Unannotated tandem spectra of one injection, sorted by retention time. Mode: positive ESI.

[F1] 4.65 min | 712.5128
88.1148 12
321.2075 2
597.4726 7
597.4913 6
652.2542 4
712.5137 100

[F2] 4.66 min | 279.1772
88.1129 17
98.9757 100
99.0090 3
121.0303 4
149.0229 64
158.9967 57
159.0321 49
159.0596 3
171.0359 3
173.0501 7
183.0379 2
192.1580 2
201.0461 50
205.0833 7
219.0186 6
219.0513 19
219.0892 14

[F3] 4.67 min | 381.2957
59.0645 9
88.1188 37
89.1138 11
102.1267 11
103.1326 6
108.0760 23
112.9203 24
127.0824 13
154.9333 72
167.0894 7
172.9451 100
172.9805 7
195.1406 8
214.9953 52
237.1585 26
258.9718 27
260.9505 27
260.9603 68
260.9767 9
265.2729 37
280.1255 35
280.1691 57
294.2132 10
320.9745 71
364.3130 32
364.3386 43

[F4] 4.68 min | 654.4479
175.1181 10
184.0650 2
269.1504 12
269.1732 3
319.1337 2
325.2142 69
375.1945 6
431.2466 10
431.2564 2
431.2787 3
487.3187 49
525.3068 6
556.4129 1
594.2862 6
595.3552 8
595.3759 9
595.3878 10
637.3055 8
654.4413 100

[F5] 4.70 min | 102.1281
58.0681 2
60.0475 38
60.0844 31
102.1295 100

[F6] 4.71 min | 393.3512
57.0717 4
58.0741 3
71.0883 6
72.0932 3
113.0625 3
113.1299 3
115.1461 4
121.0312 6
122.0336 4
149.0236 100
150.0267 90
151.0282 54
167.0358 13
168.0383 9
169.0359 11
262.1555 2
263.1588 5
280.1552 9
281.1641 10
302.1880 6
376.2593 18

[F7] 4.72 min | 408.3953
71.0873 3
113.1341 2
121.0286 3
149.0232 100
167.0339 10
261.1482 3
279.1593 8
391.2848 39
408.3971 9

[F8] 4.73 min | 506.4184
88.1138 92
116.1450 9
123.1156 7
124.1225 6
138.1025 4
367.3456 4
413.2395 6
432.3825 18
433.3861 66
506.4185 100

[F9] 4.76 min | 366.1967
88.1131 32
101.0998 2
201.0469 10
223.1020 5
279.0949 100
282.1800 4
324.2204 4
331.2141 3
331.9453 4
349.2956 3
366.2014 36

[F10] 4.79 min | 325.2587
84.0794 15
88.1123 100
180.1697 30
208.1643 24
223.1075 25
238.1482 26
282.1923 28
283.1883 28
308.2520 20

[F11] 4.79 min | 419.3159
57.0734 6
71.0867 12
71.0994 2
85.1031 10
121.0240 2
127.1494 13
149.0227 65
275.1660 20
293.1733 7
293.2061 3
419.3152 100

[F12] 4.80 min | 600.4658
133.0881 4
177.1105 3
415.2426 12
415.2667 2
439.3608 5
504.4672 8
505.1507 3
506.4769 5
541.3616 6
583.4534 4
600.4631 100

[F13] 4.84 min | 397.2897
59.0624 3
88.1163 3
102.1298 1
155.0331 10
170.0842 3
173.0366 3
173.0421 6
232.9544 3
256.9637 1
285.1651 20
338.1819 2
338.9623 4
339.2287 5
380.2187 4
380.3701 4
397.2945 100

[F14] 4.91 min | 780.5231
184.0740 18
207.9963 11
264.2620 10
264.2762 10
282.2772 6
502.4877 16
511.2404 4
520.5048 33
538.5109 8
682.5487 61
682.5949 22
693.5745 2
700.5531 15
700.5858 5
721.4634 7
762.4928 2
780.5179 100

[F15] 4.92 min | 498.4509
85.0295 6
100.1116 1
151.1495 2
344.9442 5
372.9710 19
378.2206 3
385.0046 4
399.2624 5
413.2699 1
439.3752 6
440.3603 22
463.3788 2
498.4511 100

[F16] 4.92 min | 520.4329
88.1139 36
102.1269 32
130.1527 4
281.0490 3
297.0918 3
414.2776 10
520.4339 100

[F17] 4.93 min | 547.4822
123.1157 1
157.0958 2
456.3760 9
474.3900 10
489.2531 3
547.4788 100

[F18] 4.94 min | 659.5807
102.1205 3
471.3908 10
560.4689 12
659.5797 100

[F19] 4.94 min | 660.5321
88.1120 7
88.1215 3
184.0717 38
366.3316 4
443.3677 27
545.4551 4
555.4040 9
555.4210 6
555.4533 2
573.4212 4
573.4375 4
660.5269 100

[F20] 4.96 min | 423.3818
88.1080 2
257.0352 5
405.3620 7
423.3785 100

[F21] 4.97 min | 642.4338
105.0717 13
385.2834 2
385.3064 3
505.3529 9
607.3983 6
625.4080 100
642.4314 66

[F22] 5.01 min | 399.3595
59.0694 21
88.1165 17
95.0845 4
102.1261 14
175.1537 18
199.0736 48
256.9567 15
256.9726 7
286.1663 23
287.1795 8
299.1616 94
338.9662 100
338.9907 8
339.1558 17
381.3768 18
382.3715 40

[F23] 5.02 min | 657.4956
59.0637 10
310.0444 9
392.3546 2
469.3844 51
581.4295 37
598.3802 7
599.4346 9
657.4897 100

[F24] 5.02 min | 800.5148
149.0315 9
150.0236 3
184.0726 8
285.2416 46
313.2724 42
313.2971 3
391.2803 17
392.2865 27
393.2946 24
397.2733 3
397.2916 13
397.3009 23
398.2912 10
398.3194 3
523.4661 100
523.5184 12
541.4843 54
541.5204 19
620.5955 6
685.6168 2
703.5933 7
720.5234 7
720.5564 33
720.5881 7
782.5351 4
782.6370 2
782.6824 12

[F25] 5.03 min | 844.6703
125.0004 1
184.0718 12
269.0414 1
408.2737 3
441.2870 2
442.3060 1
659.5952 5
659.6194 4
718.4885 4
747.6060 1
764.5382 1
768.6042 2
784.4781 2
785.4351 2
786.6123 2
844.6744 100

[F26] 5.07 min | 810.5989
184.0729 3
285.2430 2
533.4904 4
551.5038 3
623.4981 4
624.5098 7
625.5080 56
627.5179 3
669.5348 3
725.4913 2
730.5447 1
730.5815 3
751.5110 3
751.5350 1
752.5239 2
792.6756 2
810.5898 100

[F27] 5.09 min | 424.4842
59.0617 4
59.0711 1
85.0314 1
88.1116 1
88.1180 1
89.0597 3
127.0862 1
133.0827 3
147.1124 1
149.0257 1
165.0904 2
177.1108 2
205.1230 1
219.1347 1
239.1493 19
324.3246 2
325.2899 1
389.3199 2
407.2886 1
407.3184 2
407.3380 7
407.3741 1
424.4860 100

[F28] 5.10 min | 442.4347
59.0625 40
88.1122 8
100.1139 4
102.1289 2
355.2030 4
442.4404 100

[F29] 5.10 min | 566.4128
59.0659 3
88.1118 3
394.4328 5
425.3945 54
548.3868 2
566.4158 100

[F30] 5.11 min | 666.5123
184.0733 13
590.4414 4
590.4580 4
608.4651 100
666.5200 21

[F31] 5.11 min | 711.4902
59.0653 68
184.0820 43
384.3840 62
570.4468 100

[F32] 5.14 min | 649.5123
88.1137 1
95.0849 1
117.0722 1
143.0844 1
184.0728 1
247.2358 1
356.2561 1
464.3192 4
519.3859 2
562.4008 15
649.5131 100

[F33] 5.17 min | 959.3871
59.0642 43
184.0737 19
517.4833 54
627.1593 12
627.1911 36
631.1882 36
842.5791 14
872.7250 28
896.4283 95
899.4896 100
899.5107 43

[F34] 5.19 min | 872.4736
184.0740 33
367.2027 7
457.2119 14
503.1846 64
544.2306 4
575.5210 2
649.5098 2
687.5375 4
687.6233 14
687.6643 4
773.6218 6
773.6755 5
785.4302 35
785.4571 16
872.4791 100

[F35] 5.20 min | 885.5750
625.5187 11
699.5320 9
700.5365 100

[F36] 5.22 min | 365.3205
84.0813 1
95.0879 1
142.0734 3
157.0974 11
159.1160 6
171.1190 1
193.1916 2
239.1832 2
240.1347 1
252.1960 1
365.3185 100

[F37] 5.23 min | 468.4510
59.0640 33
88.1174 10
89.0599 13
133.0873 26
177.1037 18
283.1741 100
283.1887 15
451.3561 5
451.3741 19
468.4473 63

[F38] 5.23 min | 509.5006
100.1104 34
100.1234 5
118.1249 22
410.3723 21
410.3914 100

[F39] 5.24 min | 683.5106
59.0650 38
293.2469 28
413.2582 100

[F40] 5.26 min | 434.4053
88.1145 4
100.1182 2
333.1878 1
417.3680 10
417.3953 5
434.4069 100

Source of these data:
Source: Mus musculus
This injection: enos background: +/+; material: sciatic nerve; genotype: db/m; health: control
Project: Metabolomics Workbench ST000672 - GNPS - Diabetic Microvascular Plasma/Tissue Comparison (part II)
